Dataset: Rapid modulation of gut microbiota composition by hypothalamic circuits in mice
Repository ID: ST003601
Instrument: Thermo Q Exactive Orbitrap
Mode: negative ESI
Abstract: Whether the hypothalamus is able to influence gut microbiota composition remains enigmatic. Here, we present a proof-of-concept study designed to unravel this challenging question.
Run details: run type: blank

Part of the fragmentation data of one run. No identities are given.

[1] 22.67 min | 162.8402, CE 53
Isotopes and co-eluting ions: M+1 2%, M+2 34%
    Peak m/z           RA
     54.9394           30
     61.9884          159
     91.9923           55
    162.8405          999

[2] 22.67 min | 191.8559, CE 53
    Peak m/z           RA
     50.9689           37
     61.9883          999
     91.9900           67
     93.9222           43
    145.8637          389
    163.8738          315

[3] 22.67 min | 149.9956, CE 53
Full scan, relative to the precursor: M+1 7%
    Peak m/z           RA
     53.7792          752
     69.5286          999
     94.6099          737
    107.5997          915
    140.6890          973
    147.6600          776

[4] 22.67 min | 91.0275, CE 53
    Peak m/z           RA
     82.5718          999

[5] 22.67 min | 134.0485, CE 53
    Peak m/z           RA
     54.1104          208
     59.7198          262
     87.5608          253
    101.2152          251
    107.0373          389
    109.3930          300
    128.6325          340
    131.7120          237
    134.0486          999

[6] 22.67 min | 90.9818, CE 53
    Peak m/z           RA
     90.6451          999

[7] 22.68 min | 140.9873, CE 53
    Peak m/z           RA
     50.6894          663
     87.5628          670
     91.9898          999
    101.3351          689
    105.1609          778

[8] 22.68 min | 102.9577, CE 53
    Peak m/z           RA
     59.0571          919
     69.9226          999
     75.0551          917

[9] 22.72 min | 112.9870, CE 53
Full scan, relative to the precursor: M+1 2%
    Peak m/z           RA
     68.9959          999
    112.9872           41

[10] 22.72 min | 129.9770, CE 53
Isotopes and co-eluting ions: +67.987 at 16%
    Peak m/z           RA
     51.7292           21
     61.9883          999
     79.2626           21
     83.0946           22
    115.7731           22

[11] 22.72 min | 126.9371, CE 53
    Peak m/z           RA
     70.2410          152
     72.6501          118
     79.1468          122
     82.9466          999
     85.2229          114
     88.5744          117
    120.6764          119

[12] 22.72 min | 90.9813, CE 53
    Peak m/z           RA
     58.3252          848
     63.8827          834
     65.7183          853
     74.3071          999
     85.7199          909
